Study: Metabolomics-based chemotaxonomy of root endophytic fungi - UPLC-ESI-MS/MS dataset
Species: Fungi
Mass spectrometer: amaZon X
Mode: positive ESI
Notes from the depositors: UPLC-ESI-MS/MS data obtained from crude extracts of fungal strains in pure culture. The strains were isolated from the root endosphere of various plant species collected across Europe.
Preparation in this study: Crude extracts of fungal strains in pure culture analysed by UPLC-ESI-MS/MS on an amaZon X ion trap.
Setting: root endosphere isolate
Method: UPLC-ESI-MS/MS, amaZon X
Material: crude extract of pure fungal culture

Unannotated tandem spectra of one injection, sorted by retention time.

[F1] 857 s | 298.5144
{225.0649: 999, 281.0975: 633, 256.2407: 480, 254.1783: 361, 268.3193: 358, 282.2628: 357, 239.0127: 344, 241.1157: 320, 177.0873: 301, 251.0792: 266, 280.2421: 254, 119.1471: 247, 253.1116: 235, 205.1467: 210, 252.7719: 195, 262.0848: 146, 185.1776: 135, 126.1164: 128, 143.0826: 110, 204.0840: 106, 243.0841: 98, 261.2067: 96}

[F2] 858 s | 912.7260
{841.4002: 999, 842.3840: 403, 869.4301: 377, 894.4338: 273, 870.4257: 174, 679.2338: 119, 697.2233: 115, 483.1653: 103, 895.4114: 98, 868.4680: 95, 484.1797: 93, 823.3832: 84, 501.1513: 73, 851.4304: 73, 744.3346: 72, 596.2154: 58, 839.3544: 55, 840.4891: 50, 852.3871: 50, 876.4313: 47, 824.4033: 44, 769.3605: 44}

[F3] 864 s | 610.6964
{355.0336: 999, 355.9895: 272, 268.9388: 120, 284.9834: 103, 357.0327: 100, 285.9841: 26, 270.9656: 26, 269.9202: 22}

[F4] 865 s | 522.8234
{298.3633: 999, 270.2983: 749, 505.3812: 207, 271.2378: 123, 504.2717: 98, 503.4604: 88, 507.2878: 77, 505.0229: 76, 296.3021: 69, 506.2329: 69, 453.2718: 62, 506.8675: 55, 268.3378: 49, 449.4906: 44, 439.2702: 43, 451.3035: 41, 379.4339: 40, 372.2408: 39, 504.4554: 37, 311.3342: 36, 205.0531: 35, 313.1115: 34}

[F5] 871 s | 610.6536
{355.0158: 999, 356.0306: 245, 268.9309: 144, 357.0467: 125, 284.8910: 93, 593.3395: 92, 269.9291: 35, 270.9447: 34, 266.9781: 28, 594.3650: 27}

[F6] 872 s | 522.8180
{298.3300: 999, 270.3046: 893, 505.2639: 666, 504.2986: 546, 505.4317: 220, 507.1532: 203, 271.3163: 140, 507.3953: 132, 487.2664: 123, 503.2359: 122, 476.4284: 106, 475.2236: 105, 486.3111: 85, 477.8146: 84, 265.0403: 76, 311.1002: 71, 296.3419: 68, 283.0955: 66, 268.2344: 64, 461.2701: 63, 307.2000: 62, 247.2191: 62}

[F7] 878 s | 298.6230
{280.1743: 999, 270.3344: 563, 159.0532: 480, 153.1157: 327, 191.0218: 313, 112.1378: 231, 267.1154: 222, 279.1773: 186, 100.1360: 179, 240.1464: 170, 213.1156: 157, 194.9322: 131, 126.0532: 109, 186.2402: 105, 136.0826: 101, 239.1153: 98, 214.8342: 96, 260.2718: 89, 227.0212: 86, 168.9908: 75, 203.2084: 65, 281.1844: 41}

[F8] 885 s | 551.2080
{535.3748: 999, 298.3383: 478, 299.3406: 112, 283.1273: 42, 296.3335: 31, 341.2281: 23}

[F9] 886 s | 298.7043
{267.2095: 999, 279.1068: 751, 280.8989: 678, 235.1156: 677, 252.7207: 594, 256.2720: 577, 184.2245: 571, 226.2405: 558, 133.0531: 326, 279.7680: 291, 186.2405: 283, 250.9594: 279, 199.0843: 261, 268.2709: 255, 225.2721: 172, 241.2552: 171, 248.8659: 166, 252.9571: 149, 239.1150: 135, 254.2385: 118, 229.0512: 105, 261.2642: 93}

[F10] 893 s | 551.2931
{298.3647: 999, 535.3944: 884, 299.3664: 176, 296.3303: 64, 505.2746: 57, 533.2262: 54, 283.2000: 49, 534.2571: 38, 341.2381: 32, 425.2959: 31, 419.2238: 25, 384.6849: 22, 540.2101: 22, 487.4599: 21}

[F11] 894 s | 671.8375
{375.2322: 999, 319.2312: 989, 376.2873: 250, 654.3464: 132, 333.2070: 122, 320.2018: 116, 652.3108: 93, 651.5174: 67, 377.2898: 66, 655.3785: 61, 459.2427: 54, 335.3000: 50, 389.1953: 48, 317.2462: 46, 635.4147: 41, 634.3892: 38, 637.4302: 36, 653.1006: 35, 382.1398: 35, 309.2350: 34, 488.3894: 32, 557.3236: 29}

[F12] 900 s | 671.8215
{375.2436: 999, 319.2197: 875, 376.2062: 208, 320.2332: 169, 335.2449: 89, 333.1866: 76, 654.2687: 73, 377.2546: 69, 391.2525: 55, 389.1317: 54, 654.5324: 39, 653.2112: 32, 627.3842: 31, 373.2737: 31, 309.2131: 30, 655.5049: 30, 657.9101: 29, 652.4097: 28, 459.1420: 28, 626.0139: 27, 426.1978: 26, 515.3085: 23}

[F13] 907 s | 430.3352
{412.2605: 999, 413.2285: 358, 394.2505: 102, 311.3131: 60, 309.2912: 41, 358.2754: 40, 214.0918: 37, 395.2570: 36, 312.3201: 35, 410.2682: 26, 411.3090: 23}

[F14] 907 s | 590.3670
{323.3253: 999, 573.2734: 835, 324.2899: 254, 574.2832: 234, 572.6165: 102, 283.2163: 57, 571.3976: 48, 255.2041: 39, 571.1073: 21, 588.4034: 21}

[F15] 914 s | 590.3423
{323.3142: 999, 573.3234: 639, 324.3342: 206, 574.2968: 173, 255.2230: 116, 283.2715: 108, 572.5223: 105, 571.2378: 74, 573.9265: 40, 588.2455: 39, 572.1296: 27, 381.2392: 25, 515.3855: 25, 574.9667: 25, 174.9740: 24, 389.3312: 23, 365.3602: 20}

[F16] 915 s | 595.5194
{313.1819: 999, 255.1000: 274, 271.1401: 215, 314.1887: 199, 579.3030: 115, 256.1278: 79, 576.3812: 72, 561.4673: 67, 577.2798: 56, 272.1440: 43, 548.3615: 37, 577.0077: 35, 324.3256: 35, 213.0651: 33, 341.2355: 32, 593.5081: 32, 327.1271: 32, 309.1965: 31, 577.5015: 29, 423.2634: 29, 575.9291: 27, 396.2070: 27}

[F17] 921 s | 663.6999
{607.3416: 999, 551.3146: 766, 552.2775: 355, 495.2664: 294, 608.2880: 266, 496.2376: 189, 489.3549: 48, 497.2876: 45, 553.2589: 35, 609.3033: 25}

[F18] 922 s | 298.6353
{281.0841: 999, 225.0843: 916, 256.0840: 859, 280.1777: 846, 251.1154: 754, 270.2894: 636, 231.1154: 600, 185.1466: 527, 115.1158: 427, 174.9903: 400, 239.1469: 333, 279.0210: 291, 242.1154: 268, 279.1858: 207, 268.3332: 202, 133.0768: 178, 255.1132: 155, 263.2392: 145, 169.1116: 70}

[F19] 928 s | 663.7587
{607.3344: 999, 551.3079: 752, 552.2733: 335, 608.2642: 307, 495.2719: 234, 496.2600: 152, 497.3082: 66, 553.2876: 52, 609.2767: 21}

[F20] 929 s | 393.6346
{268.1447: 999, 269.1521: 392, 267.1590: 212, 335.2122: 160, 377.2547: 145, 375.3209: 107, 251.1002: 93, 211.1256: 63, 309.1456: 57, 227.1831: 49, 223.1138: 47, 199.1217: 45, 291.1903: 43, 279.2360: 34, 283.1807: 33, 297.1683: 31, 175.1598: 28, 265.0168: 28, 239.1025: 25, 195.0802: 24, 169.2199: 24, 226.1604: 24}

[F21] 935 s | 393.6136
{268.1534: 999, 269.1509: 430, 377.2530: 263, 267.1769: 234, 335.2628: 184, 375.2528: 163, 199.1053: 68, 211.1177: 67, 309.2397: 64, 283.1930: 63, 251.2095: 63, 195.1179: 53, 209.1128: 46, 265.1674: 43, 225.1236: 42, 376.3095: 38, 291.1608: 33, 253.1025: 33, 249.2008: 33, 336.2592: 31, 183.1148: 30, 171.0819: 27}

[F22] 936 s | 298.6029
{252.7956: 999, 240.9906: 678, 238.0219: 648, 180.1471: 576, 174.9705: 554, 239.0414: 478, 255.2093: 354, 280.3366: 278, 209.1463: 262, 280.1469: 262, 269.1464: 241, 281.2405: 209, 270.3344: 208, 263.1468: 193, 240.0842: 185, 267.0836: 141, 279.2081: 135, 262.0224: 133, 135.1132: 104, 224.9899: 101, 133.0482: 69, 219.1094: 42}

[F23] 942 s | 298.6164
{219.2684: 999, 256.1387: 879, 225.9909: 866, 133.0309: 812, 235.0533: 645, 279.1177: 619, 268.2092: 558, 241.1783: 535, 246.2403: 446, 269.1466: 365, 238.2412: 335, 271.0530: 334, 162.8652: 333, 111.0522: 325, 178.0537: 305, 239.2403: 301, 125.8962: 236, 105.1304: 233, 270.2441: 144, 224.9899: 129, 283.0209: 124, 182.9545: 91}

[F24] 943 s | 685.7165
{429.0280: 999, 615.4523: 477, 429.9866: 376, 668.3589: 369, 429.3124: 232, 616.4581: 210, 355.0349: 176, 515.2426: 167, 307.2172: 166, 669.3306: 158, 666.6646: 137, 665.5580: 128, 431.0184: 125, 667.3952: 124, 255.1635: 106, 383.2931: 103, 676.0458: 95, 539.2639: 91, 456.2766: 87, 371.1546: 83, 329.2161: 83, 683.4402: 82}

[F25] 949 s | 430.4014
{412.2422: 999, 413.2329: 283, 394.2511: 111, 311.2693: 85, 309.3257: 46, 411.2517: 39, 358.2090: 33, 214.0929: 30, 395.2049: 28}

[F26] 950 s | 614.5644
{415.2159: 999, 597.2776: 782, 309.2392: 473, 358.0295: 276, 357.0375: 265, 598.3892: 213, 416.1893: 190, 281.2067: 179, 596.4032: 151, 221.0597: 114, 359.0464: 99, 271.1319: 95, 598.0385: 81, 355.0618: 76, 579.3641: 69, 355.9765: 68, 371.0692: 66, 301.1415: 62, 287.9780: 54, 414.7429: 54, 599.4995: 53, 515.4672: 52}

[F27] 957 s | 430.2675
{412.2491: 999, 413.2397: 299, 394.2422: 120, 311.3122: 74, 309.3162: 54, 410.3576: 52, 395.2534: 37, 411.3531: 37, 214.0613: 28, 384.2674: 25, 358.1118: 23, 359.1877: 22}

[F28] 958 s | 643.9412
{309.2363: 999, 625.3875: 407, 459.2366: 289, 389.2880: 288, 632.0073: 282, 631.5269: 270, 233.1402: 183, 310.2281: 173, 627.3391: 171, 621.3248: 169, 357.0522: 166, 333.1646: 150, 577.3229: 140, 626.2236: 136, 493.3697: 127, 251.2348: 126, 589.4283: 121, 343.1739: 115, 415.1703: 110, 367.1369: 107, 291.1771: 105, 616.4789: 96}

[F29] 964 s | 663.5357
{607.3328: 999, 551.2691: 887, 608.2891: 271, 552.2708: 267, 495.2437: 247, 496.2563: 185, 543.3406: 26, 607.9515: 22, 489.2379: 21, 283.2529: 21}

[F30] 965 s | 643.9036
{309.2528: 999, 459.2556: 361, 625.4105: 268, 627.3318: 168, 307.1685: 150, 295.2389: 127, 632.0150: 122, 233.1231: 117, 415.2035: 108, 631.7787: 99, 609.4849: 97, 631.2057: 94, 624.4061: 81, 631.4945: 78, 310.1324: 77, 371.1759: 70, 531.1361: 67, 281.1786: 65, 443.3646: 60, 386.6973: 57, 311.2225: 56, 327.1721: 55}

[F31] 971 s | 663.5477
{607.3092: 999, 551.2968: 828, 552.2778: 275, 608.2990: 262, 495.2252: 208, 496.2612: 179, 543.2853: 71, 651.2617: 31, 650.7524: 31, 297.2731: 30, 651.7083: 27, 233.0752: 27, 544.3942: 25, 643.3731: 25, 489.4297: 22, 553.3784: 22, 505.3320: 21}

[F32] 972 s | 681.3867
{343.1584: 999, 299.1734: 917, 300.1589: 168, 663.5260: 161, 344.2442: 138, 679.4277: 119, 662.4044: 101, 558.8221: 100, 644.5479: 99, 603.3677: 84, 662.6688: 73, 616.3130: 73, 505.5121: 63, 385.1920: 62, 523.2732: 62, 666.3351: 62, 582.9601: 60, 233.0524: 60, 390.1848: 58, 411.3928: 57, 383.1317: 56, 599.3730: 56}

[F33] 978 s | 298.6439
{225.1596: 999, 149.1304: 908, 282.2980: 796, 191.1153: 744, 281.0218: 595, 270.2719: 591, 280.0555: 529, 280.2362: 397, 243.2094: 369, 279.0846: 318, 163.0219: 316, 164.9905: 309, 184.1460: 290, 131.0529: 256, 278.2408: 235, 218.9306: 230, 279.2748: 218, 177.2108: 205, 267.1467: 201, 226.2705: 200, 215.0526: 196, 235.1464: 193}

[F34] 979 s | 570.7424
{371.1829: 999, 553.3518: 921, 323.3079: 555, 554.3104: 247, 281.2574: 179, 372.1812: 172, 552.4026: 158, 309.3274: 95, 177.0633: 90, 555.2769: 78, 283.2770: 78, 315.3029: 74, 327.1841: 46, 265.1895: 43, 353.1357: 40, 305.2678: 31, 551.3870: 31, 221.1308: 25, 385.1660: 25, 436.7579: 25, 348.1786: 25, 552.0216: 24}

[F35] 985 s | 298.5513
{214.1467: 999, 255.1783: 774, 279.2687: 537, 209.0222: 524, 100.1154: 448, 263.1264: 419, 279.0541: 407, 266.0532: 302, 181.1137: 287, 174.9626: 268, 121.0842: 223, 270.0215: 222, 281.1494: 206, 201.2396: 197, 225.0853: 192, 280.2708: 190, 119.0825: 186, 254.2404: 180, 227.1143: 173, 268.1802: 160, 155.1455: 109, 244.9852: 66}

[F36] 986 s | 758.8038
{429.0225: 999, 502.9796: 835, 355.0385: 525, 266.9709: 464, 298.9819: 455, 430.0545: 393, 414.9514: 377, 324.2607: 329, 268.9724: 312, 503.9583: 302, 299.9871: 173, 283.0399: 154, 300.9960: 129, 284.9810: 125, 417.0039: 114, 416.0176: 113, 323.7466: 107, 502.3542: 106, 358.8866: 95, 302.8426: 89, 301.8283: 83, 344.8083: 82}

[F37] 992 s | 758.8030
{429.0340: 999, 502.9750: 676, 298.9618: 346, 355.0245: 317, 430.0222: 297, 266.9522: 286, 414.9503: 246, 503.9503: 165, 282.9727: 160, 323.9004: 152, 324.1733: 150, 324.9789: 149, 416.0123: 144, 268.9494: 113, 300.0061: 102, 358.9351: 86, 303.0883: 84, 301.1533: 80, 375.0069: 79, 324.3605: 78, 267.9406: 77, 284.9980: 73}

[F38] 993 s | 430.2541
{412.2675: 999, 413.2473: 266, 311.2916: 156, 394.2776: 92, 309.3018: 78, 214.0772: 42, 358.2673: 39, 395.2489: 38, 411.2336: 31, 410.2877: 27, 316.2347: 26, 312.3338: 23}

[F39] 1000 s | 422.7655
{336.2662: 999, 337.2451: 284, 134.1177: 278, 405.3291: 176, 148.1324: 148, 407.2589: 123, 350.2645: 109, 239.1448: 79, 322.2294: 62, 296.2234: 62, 406.3041: 61, 338.2552: 52, 323.2661: 52, 377.2001: 43, 351.2246: 41, 195.0838: 38, 149.1441: 30, 135.1353: 23, 365.3005: 21, 133.0914: 21}

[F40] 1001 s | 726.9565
{681.4271: 999, 682.3774: 522, 473.7108: 141, 502.0503: 134, 692.4495: 119, 498.3032: 103, 534.3221: 99, 471.2686: 91, 396.7413: 90, 333.2096: 89, 411.2820: 87, 662.6127: 86, 708.3690: 83, 667.3994: 82, 383.2740: 80, 637.3664: 77, 425.2019: 74, 244.1338: 71, 233.0531: 71, 710.5208: 69, 565.3758: 69, 594.2538: 67}

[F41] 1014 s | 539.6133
{325.1326: 999, 327.1677: 585, 523.3920: 214, 326.1745: 209, 328.1791: 84, 299.1663: 74, 311.2188: 64, 521.2845: 56, 522.3250: 55, 256.2322: 45, 283.0843: 41, 522.9746: 37, 479.4804: 36, 469.2574: 36, 521.0875: 33, 264.1785: 30, 284.2784: 29, 495.1114: 28, 467.3025: 28, 174.8660: 28, 519.3715: 27, 221.1115: 27}

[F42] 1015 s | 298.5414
{225.0905: 999, 280.9907: 777, 280.1758: 672, 242.2405: 522, 237.2411: 494, 238.1156: 458, 147.1154: 392, 183.1156: 361, 252.8205: 308, 270.3030: 288, 215.2721: 275, 141.1780: 253, 254.0846: 239, 278.2408: 233, 255.1460: 229, 199.0088: 227, 277.2717: 219, 262.1471: 215, 239.2735: 175, 194.2094: 169, 261.0526: 165, 133.1029: 154}

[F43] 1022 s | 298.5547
{280.1469: 999, 251.0606: 941, 252.0374: 804, 199.8968: 790, 279.1798: 749, 226.2719: 718, 218.2403: 557, 131.0871: 512, 235.0863: 490, 241.1154: 365, 156.0216: 349, 254.1885: 349, 253.1828: 336, 252.9277: 243, 217.0533: 235, 280.8967: 235, 202.0531: 201, 133.1468: 200, 147.1774: 178, 182.1155: 173, 225.1467: 172, 168.1778: 156}

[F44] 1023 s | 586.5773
{530.3259: 999, 474.3189: 893, 475.3306: 427, 531.3496: 265, 281.2152: 158, 568.2800: 143, 569.3124: 120, 372.2200: 90, 371.2060: 81, 283.3306: 80, 532.3398: 59, 415.1892: 46, 568.8579: 32, 282.2756: 29, 487.2068: 26, 541.0845: 26, 542.3312: 23, 315.1817: 21, 527.4335: 21}

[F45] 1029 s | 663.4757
{607.3293: 999, 551.2742: 795, 608.3451: 314, 552.2594: 307, 495.2143: 258, 496.2001: 177, 543.3189: 40, 489.3541: 40, 644.3593: 35, 544.4789: 34, 606.7797: 22, 652.5275: 21, 500.4464: 21, 647.3903: 21}

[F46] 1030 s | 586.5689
{530.3478: 999, 474.2475: 715, 281.2657: 506, 475.2998: 354, 283.2554: 320, 531.3098: 300, 371.1671: 282, 568.3457: 261, 372.2007: 220, 370.1586: 160, 569.2389: 146, 569.5050: 121, 570.3024: 113, 253.1975: 109, 473.2630: 87, 532.2288: 82, 282.3508: 70, 487.1904: 68, 568.9293: 66, 361.3364: 57, 387.2433: 54, 567.5721: 53}

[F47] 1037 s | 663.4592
{607.3391: 999, 551.2765: 945, 608.3297: 343, 552.2650: 319, 495.2707: 318, 496.2971: 176, 283.2374: 50, 652.1838: 32, 489.3036: 27, 543.5046: 27, 354.4341: 26, 651.0558: 25, 603.2516: 23, 619.2697: 20}

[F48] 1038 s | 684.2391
{429.0594: 999, 430.0397: 286, 354.9982: 175, 324.9507: 61, 361.1589: 51, 268.9427: 51, 356.0671: 48, 668.3760: 47, 358.9989: 47, 653.0641: 35, 359.9929: 32, 374.6748: 27, 374.2827: 26, 359.6659: 26, 284.9121: 25, 394.1494: 24, 671.9061: 24, 342.9495: 24, 612.5267: 24, 670.5092: 23, 637.4585: 23, 375.2325: 23}

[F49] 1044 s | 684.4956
{429.0136: 999, 430.0247: 256, 355.0545: 209, 431.0526: 100, 268.9543: 83, 356.0263: 67, 393.4249: 67, 324.9149: 60, 360.0849: 57, 358.9341: 40, 445.0284: 32, 284.9557: 30, 361.7895: 27, 357.0094: 27, 342.9500: 25, 327.0257: 24, 362.2017: 24, 537.6951: 21, 447.7293: 21}

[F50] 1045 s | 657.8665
{375.2210: 999, 319.2091: 821, 641.3334: 365, 640.3405: 361, 459.2088: 227, 376.2321: 151, 320.2152: 147, 593.4937: 115, 309.3184: 114, 383.2055: 108, 592.3151: 93, 639.2028: 89, 321.1918: 80, 377.2225: 80, 621.5877: 70, 639.4492: 57, 450.9393: 53, 515.3448: 49, 642.3372: 46, 648.2612: 43, 434.1468: 40, 411.1881: 40}

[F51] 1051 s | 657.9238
{319.1887: 999, 375.2475: 420, 640.3076: 389, 641.3537: 286, 459.1858: 250, 320.2057: 216, 376.2122: 76, 309.3615: 73, 467.2835: 63, 460.1928: 60, 592.4894: 51, 383.1410: 48, 321.3296: 46, 639.1736: 43, 559.0969: 39, 307.2712: 39, 621.3315: 38, 639.4772: 38, 384.2804: 38, 593.5068: 36, 339.3374: 36, 588.3544: 32}

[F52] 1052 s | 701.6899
{683.4202: 999, 475.3499: 868, 233.1642: 845, 503.1780: 658, 588.3115: 607, 682.4210: 573, 389.2397: 553, 309.1789: 480, 560.5936: 427, 538.2992: 425, 674.3732: 412, 444.6761: 388, 416.2483: 382, 291.1408: 362, 355.0206: 354, 677.2538: 354, 476.2274: 312, 362.1722: 304, 540.2778: 303, 406.9584: 298, 683.1542: 298, 393.3836: 293}

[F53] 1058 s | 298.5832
{279.9764: 999, 252.7128: 877, 250.7686: 627, 252.8562: 570, 239.0467: 519, 243.0934: 487, 225.0532: 480, 263.0862: 405, 279.0962: 388, 197.1179: 311, 280.8711: 288, 173.0532: 220, 191.1461: 204, 130.1471: 204, 268.8972: 192, 241.2722: 184, 125.1058: 165, 277.9286: 163, 255.1138: 144, 203.0284: 142, 233.1773: 122, 167.1136: 121}

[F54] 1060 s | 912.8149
{841.4074: 999, 842.4118: 478, 869.4081: 409, 894.3745: 214, 870.3964: 166, 679.2040: 121, 895.4600: 111, 868.4556: 110, 501.1688: 106, 483.1622: 105, 823.4086: 101, 697.2700: 96, 839.4807: 84, 851.4127: 73, 744.3359: 65, 680.2244: 58, 840.4621: 50, 596.1556: 45, 892.4638: 45, 698.2189: 44, 484.2032: 42, 852.4165: 41}

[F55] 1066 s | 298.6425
{179.9783: 999, 240.9590: 711, 213.9906: 657, 121.0216: 656, 280.8969: 627, 130.1470: 557, 273.7672: 553, 177.1022: 550, 279.3062: 543, 133.0421: 460, 252.7960: 457, 279.0242: 397, 239.2756: 391, 296.1351: 391, 270.2717: 382, 248.8656: 361, 239.0843: 360, 271.9294: 345, 295.6783: 335, 202.0848: 328, 242.2709: 270, 267.0838: 266}

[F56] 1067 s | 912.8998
{841.4172: 999, 842.3705: 511, 869.4453: 374, 894.4115: 329, 870.4124: 219, 895.4052: 152, 868.4883: 150, 679.2397: 132, 501.1626: 114, 839.4442: 106, 823.4134: 101, 483.1564: 100, 851.4415: 96, 744.3445: 93, 697.2950: 88, 484.2049: 85, 852.4261: 65, 609.3004: 61, 840.4478: 58, 824.4246: 56, 876.4314: 56, 680.1672: 51}

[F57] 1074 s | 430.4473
{412.2332: 999, 413.2513: 257, 311.3490: 116, 394.2826: 75, 309.2957: 60, 358.2239: 44, 395.3133: 39, 312.3367: 34, 411.2835: 21}

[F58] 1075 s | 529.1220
{483.1028: 999, 458.1464: 971, 484.1251: 325, 341.0828: 257, 459.1635: 178, 455.1924: 176, 412.1287: 156, 481.1503: 151, 482.1495: 132, 411.0624: 127, 510.1846: 125, 456.1451: 116, 511.2418: 105, 510.4587: 105, 486.1935: 94, 342.0922: 83, 413.1021: 70, 439.1501: 68, 507.0122: 59, 513.0398: 58, 440.1175: 56, 509.8181: 52}

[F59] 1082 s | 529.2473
{483.1362: 999, 458.1257: 952, 341.0397: 291, 484.1327: 275, 481.1509: 259, 459.0960: 243, 455.2413: 169, 412.1497: 140, 411.1525: 133, 482.1859: 125, 465.1894: 95, 439.1498: 88, 342.0067: 86, 456.1667: 81, 510.5051: 79, 511.2592: 70, 437.1459: 55, 510.1812: 50, 413.1408: 49, 460.1748: 43, 486.2871: 42, 327.1894: 40}

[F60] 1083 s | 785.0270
{767.3932: 999, 765.3069: 828, 747.5710: 505, 502.0146: 426, 737.8087: 417, 741.3242: 358, 738.3542: 348, 719.3968: 342, 742.8284: 308, 783.5055: 305, 746.0607: 296, 766.3525: 295, 469.3657: 276, 579.2998: 266, 764.4177: 248, 599.5393: 246, 768.5325: 239, 613.4515: 238, 736.9610: 225, 766.7316: 222, 438.2095: 220, 741.8099: 219}

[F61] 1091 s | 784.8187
{767.3511: 999, 738.3801: 759, 772.3970: 722, 742.3521: 670, 765.9794: 649, 597.3057: 572, 672.3657: 527, 737.4197: 519, 601.4645: 515, 747.9290: 497, 764.3898: 470, 684.6884: 453, 739.2618: 442, 742.8960: 433, 724.2396: 422, 774.3525: 419, 502.0232: 407, 766.4223: 401, 740.3073: 400, 580.6782: 396, 736.6037: 392, 766.7562: 353}

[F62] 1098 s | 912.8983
{841.3915: 999, 842.3959: 511, 869.4351: 410, 894.4373: 320, 870.4381: 265, 895.4286: 197, 501.1831: 166, 484.1965: 122, 679.2734: 116, 868.4580: 114, 823.3660: 101, 483.1696: 96, 744.4259: 86, 839.4133: 81, 697.2654: 80, 680.2623: 72, 596.1884: 60, 892.3315: 56, 840.4274: 55, 824.4097: 53, 609.3403: 53, 769.2377: 52}

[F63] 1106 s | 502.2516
{483.2734: 999, 420.0060: 919, 430.1435: 719, 484.1355: 625, 283.1083: 534, 411.0527: 529, 475.1918: 514, 473.0594: 404, 476.0056: 390, 474.1066: 384, 382.0168: 363, 459.0097: 312, 431.0971: 310, 455.0164: 302, 460.0054: 298, 421.0873: 283, 412.1440: 276, 295.0843: 248, 446.1491: 243, 485.2524: 239, 383.0165: 217, 362.9884: 199}
